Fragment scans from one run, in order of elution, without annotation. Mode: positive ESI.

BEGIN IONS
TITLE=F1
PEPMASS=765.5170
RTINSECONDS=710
146.0569 52
226.9500 100
285.2400 73
362.9306 99
430.9124 67
469.2673 59
497.3055 72
498.3259 79
522.5945 80
537.3397 56
540.2500 57
566.8961 73
574.5850 56
699.4789 54
761.4531 58
763.4147 56
763.5197 54
763.5697 59
END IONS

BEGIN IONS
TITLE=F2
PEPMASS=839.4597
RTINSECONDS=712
127.0351 11
158.9667 13
226.9541 100
270.9872 12
375.2488 14
430.9149 15
434.9138 11
540.8790 10
566.8896 34
583.2511 17
583.4310 11
584.2404 17
613.4766 64
614.4834 17
617.5076 12
634.8677 13
702.8715 14
837.6534 13
END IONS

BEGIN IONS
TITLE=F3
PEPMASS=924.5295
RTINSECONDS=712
226.9581 9
538.2331 8
539.2411 91
540.2453 35
615.2570 7
616.2696 9
645.2674 29
646.2654 12
683.2834 7
684.2855 8
789.9785 7
861.4763 32
862.4760 17
920.5496 7
921.5555 15
922.0093 100
922.5445 6
923.0126 32
END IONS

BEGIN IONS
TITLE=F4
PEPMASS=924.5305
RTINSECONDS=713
226.9504 8
538.2324 9
539.2415 100
540.2440 32
541.2433 11
615.2510 13
616.2618 10
627.2617 8
645.2689 35
646.2665 11
683.2800 10
861.4695 28
862.4922 17
863.4924 11
872.8163 7
920.5541 10
922.0092 98
923.0172 20
END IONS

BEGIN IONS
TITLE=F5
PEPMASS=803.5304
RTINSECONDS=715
135.0063 53
146.1218 62
158.9667 88
203.0556 36
226.9502 43
243.2096 39
333.1947 37
430.9105 100
434.1878 38
460.3734 38
498.9017 53
514.7194 38
519.2959 86
525.3411 81
527.3821 48
566.9020 44
801.5677 47
801.6303 50
END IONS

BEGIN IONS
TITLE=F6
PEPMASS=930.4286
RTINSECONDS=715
232.9505 9
541.2397 11
542.2407 17
562.4917 9
569.2675 10
583.2487 16
605.2267 10
650.2695 10
655.2447 10
684.2766 9
861.4760 100
862.4747 23
863.4789 19
865.5084 18
925.5462 9
926.5485 12
927.5717 13
928.7245 12
END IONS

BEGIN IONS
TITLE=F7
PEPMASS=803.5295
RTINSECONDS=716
158.9672 39
175.9565 43
226.9527 100
362.9205 88
363.2253 44
367.9063 40
430.9156 51
432.9110 40
497.3099 41
503.3484 38
522.3611 36
522.5956 44
525.3296 55
547.4396 49
548.3016 50
548.3435 40
578.4364 39
751.1088 38
END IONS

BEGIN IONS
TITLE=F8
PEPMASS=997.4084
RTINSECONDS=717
226.9521 20
250.9609 14
272.1317 16
442.9160 16
454.3327 19
466.5437 16
524.8231 22
634.8951 16
676.8794 16
713.2217 15
861.4775 100
862.4856 56
863.4945 31
865.5123 18
925.5955 16
926.5594 15
929.4567 33
993.5338 17
END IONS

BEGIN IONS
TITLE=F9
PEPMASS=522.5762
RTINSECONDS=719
184.8913 17
222.7803 18
268.3004 22
270.3154 100
271.3165 23
320.8659 33
321.8586 18
323.7935 18
376.1107 18
378.0549 21
403.0262 18
408.4993 17
468.3730 17
513.4377 19
519.3768 24
519.5548 18
520.5366 20
520.5819 59
END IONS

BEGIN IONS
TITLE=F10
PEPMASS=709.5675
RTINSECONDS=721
158.9616 100
215.0818 48
226.9560 59
279.2040 57
287.1321 56
383.1573 56
413.2439 43
456.3631 42
495.2542 46
568.4364 44
622.0361 43
627.0204 46
705.4184 50
706.4781 58
707.1270 49
707.3652 50
707.5375 45
707.6169 50
END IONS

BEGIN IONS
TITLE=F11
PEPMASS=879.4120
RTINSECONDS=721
226.9520 37
307.2791 19
339.2459 16
459.2181 22
492.2350 16
505.2303 20
545.2576 15
571.0734 15
583.2518 15
634.8701 16
747.5455 15
811.4573 100
812.4607 18
813.4620 26
825.5368 41
875.6287 19
877.5356 15
877.6833 18
END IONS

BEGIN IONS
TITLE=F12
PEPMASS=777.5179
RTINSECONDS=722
226.9507 50
243.0851 38
314.2879 27
473.7862 27
494.5542 33
497.3123 100
498.3046 35
521.3105 48
522.3295 29
522.5944 75
523.5995 29
540.6708 29
574.9187 28
774.6259 27
774.8798 35
775.5379 36
775.6270 38
775.8620 64
END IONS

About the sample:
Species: Cyanobacteria
Instrument: maXis
Preparation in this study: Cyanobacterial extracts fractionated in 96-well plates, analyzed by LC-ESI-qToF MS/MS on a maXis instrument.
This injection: method: LC-ESI-qToF MS/MS, maXis
Project: Cyanobacteria
Repository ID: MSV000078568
